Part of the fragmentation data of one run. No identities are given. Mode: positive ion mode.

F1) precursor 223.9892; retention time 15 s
{(86.993 5), (105.003 14), (110.009 8), (128.019 77), (130.017 16), (146.030 15), (162.994 8), (165.920 17), (182.958 6), (190.989 39), (200.923 87), (200.973 17), (218.934 90), (218.984 100)}

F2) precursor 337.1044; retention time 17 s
{(80.948 100), (82.945 8), (90.977 4), (96.922 4), (164.921 80), (222.878 2), (231.002 3), (268.873 7), (278.899 8), (337.105 21)}

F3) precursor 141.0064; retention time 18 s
{(58.954 26), (74.097 30), (75.100 100), (76.964 2), (80.948 25), (82.945 25), (99.980 7), (100.024 6), (114.089 3), (115.092 11), (117.990 72), (136.001 57)}

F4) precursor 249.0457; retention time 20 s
{(80.948 9), (119.019 13), (129.003 55), (143.019 40), (147.014 100), (155.019 31), (159.014 26), (161.030 24), (171.014 16), (173.030 34), (177.025 17), (185.030 9), (189.024 52), (249.046 39)}

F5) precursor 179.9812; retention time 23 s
{(58.998 2), (82.014 13), (100.024 100), (118.035 50), (123.041 2), (156.965 2), (174.976 5), (179.981 44)}

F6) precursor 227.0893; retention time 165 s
{(86.097 12), (86.952 5), (90.977 21), (111.846 5), (227.089 100)}

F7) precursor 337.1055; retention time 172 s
{(51.920 6), (183.920 7), (232.071 11), (334.319 8), (337.104 100)}

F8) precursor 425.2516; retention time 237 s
{(85.908 5), (147.043 7), (177.055 20), (218.056 6), (230.056 22), (333.259 6), (425.251 100)}

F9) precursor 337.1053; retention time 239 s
{(166.213 5), (221.874 6), (261.842 6), (274.131 5), (286.801 5), (318.379 6), (337.105 100)}

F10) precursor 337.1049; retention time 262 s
{(53.404 5), (53.681 4), (54.353 5), (55.285 5), (76.274 5), (148.726 7), (218.488 6), (337.105 100)}

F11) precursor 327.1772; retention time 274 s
{(67.054 8), (71.049 6), (79.055 6), (81.070 12), (93.070 13), (95.049 15), (119.086 5), (121.101 7), (135.118 5), (161.097 5), (291.196 7), (327.178 100)}

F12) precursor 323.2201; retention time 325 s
{(81.070 5), (82.999 6), (93.070 9), (95.085 12), (105.070 6), (167.892 6), (206.783 7), (323.220 100)}

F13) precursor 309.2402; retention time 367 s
{(67.055 7), (72.972 4), (79.054 5), (81.070 14), (83.086 6), (95.086 8), (97.065 6), (107.085 7), (109.101 6), (121.101 4), (227.107 5), (251.107 13), (277.218 4), (309.240 100)}

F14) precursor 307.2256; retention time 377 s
{(67.055 10), (81.070 24), (93.070 8), (95.086 18), (105.070 10), (109.065 20), (109.101 12), (119.086 14), (137.097 9), (149.095 10), (251.164 9), (275.201 11), (289.216 10), (307.228 100)}

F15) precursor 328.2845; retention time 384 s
{(57.034 31), (57.070 70), (58.074 23), (67.055 22), (71.086 53), (74.060 72), (81.070 31), (83.086 33), (85.101 26), (92.071 100), (95.086 49), (109.101 24), (110.104 23), (310.273 42)}

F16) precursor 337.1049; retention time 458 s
{(64.978 50), (109.918 5), (247.761 5), (282.242 5), (337.104 100)}

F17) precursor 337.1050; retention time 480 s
{(64.978 60), (66.893 5), (95.086 5), (200.952 9), (268.904 6), (337.105 100)}

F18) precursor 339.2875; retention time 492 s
{(64.942 7), (69.070 10), (135.999 7), (164.989 9), (185.779 9), (274.002 8), (291.746 10), (339.288 100)}

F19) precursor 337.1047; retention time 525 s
{(53.065 4), (58.949 5), (58.987 5), (64.978 99), (200.952 16), (337.105 100)}

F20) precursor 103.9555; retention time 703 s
{(60.081 4), (62.929 100)}

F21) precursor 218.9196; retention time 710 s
{(78.078 4), (80.948 5), (82.945 100), (90.977 22), (91.870 5), (168.926 5), (207.875 5)}

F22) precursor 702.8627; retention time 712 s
{(90.977 54), (147.825 2), (158.964 69), (226.952 100), (285.998 3), (294.940 5), (362.927 16), (396.999 3)}

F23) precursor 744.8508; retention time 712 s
{(59.988 2), (64.978 45), (90.977 4), (97.938 3), (158.964 5), (200.952 100), (226.952 6), (336.928 23), (495.370 3)}

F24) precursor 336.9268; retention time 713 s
{(64.978 100), (90.977 3), (200.953 13)}

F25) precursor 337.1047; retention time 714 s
{(64.978 100), (90.977 2), (200.952 17), (337.105 27)}

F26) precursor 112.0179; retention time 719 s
{(70.942 87), (79.997 3), (88.004 6), (88.952 66), (89.002 100), (97.010 3), (98.007 49), (106.963 18), (107.013 2)}

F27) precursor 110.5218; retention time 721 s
{(72.937 4), (77.999 20), (87.004 100), (88.004 26), (90.948 4), (96.009 5), (97.010 9), (108.958 3)}

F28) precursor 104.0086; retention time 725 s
{(58.066 2), (60.958 2), (60.987 5), (62.929 65), (78.997 14), (97.008 100), (99.003 10)}

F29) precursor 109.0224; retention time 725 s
{(51.941 2), (67.935 100), (68.943 3), (72.937 4), (77.001 7), (85.946 6), (86.007 55), (90.948 4), (95.012 5), (103.956 4)}

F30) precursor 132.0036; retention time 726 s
{(62.930 22), (72.937 100), (88.004 33), (89.002 15), (90.903 16), (90.948 79), (97.010 19), (98.007 9), (99.003 16), (108.958 27), (113.964 72), (115.964 6), (121.966 19), (122.019 32)}

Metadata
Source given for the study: environmental samples
MS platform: Q Exactive
Run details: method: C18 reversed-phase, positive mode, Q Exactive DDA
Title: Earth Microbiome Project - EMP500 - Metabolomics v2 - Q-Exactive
